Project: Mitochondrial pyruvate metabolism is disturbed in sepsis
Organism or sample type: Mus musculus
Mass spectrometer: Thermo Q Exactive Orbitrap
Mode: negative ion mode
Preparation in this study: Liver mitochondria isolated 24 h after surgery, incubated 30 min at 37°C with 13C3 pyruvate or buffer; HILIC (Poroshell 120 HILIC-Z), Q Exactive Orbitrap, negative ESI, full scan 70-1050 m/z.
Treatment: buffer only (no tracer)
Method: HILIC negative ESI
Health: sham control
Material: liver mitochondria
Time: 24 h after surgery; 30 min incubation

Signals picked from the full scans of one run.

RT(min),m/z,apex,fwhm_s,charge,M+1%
5.33,417.121,6.7e5,18,-,-
5.35,101.024,2.7e6,12,-,-
5.35,119.035,2.0e6,12,-,-
5.35,89.024,1.2e6,9,-,-
5.36,75.009,1.5e6,13,-,-
5.36,366.052,4.6e5,29,-,-
5.37,114.056,2.5e6,3,-,-
5.37,156.012,1.8e6,7,-,-
5.37,143.035,9.2e5,16,-,-
5.37,93.972,5.9e5,2,-,-
5.37,208.473,5.7e5,7,-,-
5.38,134.894,1.2e6,7,-,-
5.39,141.017,5.0e6,2,-,-
5.39,155.001,1.8e6,3,-,-
5.39,207.658,4.7e5,5,3,30
5.40,79.957,1.3e7,9,-,-
5.40,177.040,7.2e5,11,-,-
5.41,113.024,2.1e6,5,-,-
5.41,89.024,1.3e6,4,-,-
5.41,121.029,1.2e6,4,-,-
5.42,114.056,2.2e6,2,-,-
5.42,115.921,1.1e6,34,-,-
5.43,618.345,6.9e5,39,1,33
5.43,291.070,5.8e5,37,-,-
5.43,209.073,5.3e5,6,-,-
5.43,417.152,4.7e5,6,-,-
5.45,208.072,1.5e6,8,-,-
5.46,210.068,5.8e6,13,-,-
5.46,208.069,5.2e6,9,-,-
5.46,579.282,5.7e5,49,-,-
5.47,208.071,2.4e6,11,-,-
5.47,113.024,1.9e6,3,-,-
5.47,156.012,1.7e6,3,-,-
5.49,578.278,2.6e6,35,-,-
5.49,562.283,7.9e5,19,-,-
5.50,384.024,3.4e6,102,-,-
5.50,386.020,1.6e6,99,-,-
5.50,134.894,1.1e6,11,-,-
5.51,207.986,5.3e5,3,-,-
5.51,208.144,5.2e5,5,-,-
5.52,357.999,8.9e5,29,-,-
5.53,208.052,6.6e5,4,-,-
5.54,79.957,8.6e6,4,-,-
5.56,234.975,1.1e7,17,-,-
5.56,235.973,8.8e6,19,-,-
5.56,113.024,2.1e6,9,-,-
5.56,94.030,1.8e6,64,-,-
5.56,271.059,4.5e5,19,-,-
5.58,503.227,5.0e5,21,-,-
5.59,236.970,4.1e6,2,-,-
5.61,304.051,6.6e5,18,-,-
5.61,99.009,8.9e5,2,-,-
5.62,141.017,1.1e7,16,-,-
5.62,235.973,9.6e6,4,-,-
5.62,290.066,5.7e6,110,-,-
5.62,276.051,1.0e6,18,-,-
5.63,234.975,1.2e7,4,-,-
5.63,116.928,1.0e7,12,-,-
5.63,213.078,2.1e6,285,-,-
5.63,475.160,9.1e5,22,1,22
5.63,467.026,4.5e5,17,-,-
5.66,235.973,1.0e7,3,-,-
5.67,141.017,1.2e7,5,-,-
5.68,258.144,4.5e5,25,-,-
5.70,116.928,1.2e7,2,-,-
5.70,236.970,4.8e6,7,-,-
5.70,113.024,2.3e6,6,-,-
5.71,382.028,4.4e5,15,-,-
5.73,116.928,1.2e7,4,-,-
5.73,236.970,4.9e6,3,-,-
5.74,141.017,1.3e7,6,-,-
5.74,234.975,1.3e7,7,-,-
5.78,234.975,1.2e7,6,-,-
5.78,161.045,4.2e6,15,-,-
5.78,87.045,3.2e6,57,-,-
5.78,115.921,3.1e6,27,-,-
5.78,113.024,2.3e6,3,-,-
5.84,113.024,2.1e6,8,-,-
5.90,141.017,1.4e7,9,-,-
5.93,234.975,1.2e7,7,-,-
5.93,164.071,8.3e6,25,1,10
5.93,155.002,4.7e6,32,-,-
5.93,161.045,4.1e6,64,-,-
5.93,101.024,2.8e6,35,-,-
5.94,141.017,1.4e7,8,-,-
5.94,116.928,1.4e7,19,-,-
5.94,236.970,4.7e6,14,-,-
5.94,114.056,2.8e6,38,-,-
5.94,246.074,6.4e5,24,1,14
6.00,117.929,1.7e6,29,-,-
6.00,194.905,5.8e5,27,-,-
6.03,249.090,4.9e5,11,-,-
6.05,141.017,1.3e7,2,-,-
6.07,164.071,6.2e6,2,-,-
6.08,116.928,1.3e7,2,-,-
6.08,156.012,1.9e6,97,-,-
6.09,113.024,1.7e6,4,-,-
6.10,116.928,1.2e7,3,-,-
6.14,156.103,4.9e6,221,-,-
6.14,114.056,2.6e6,124,-,-
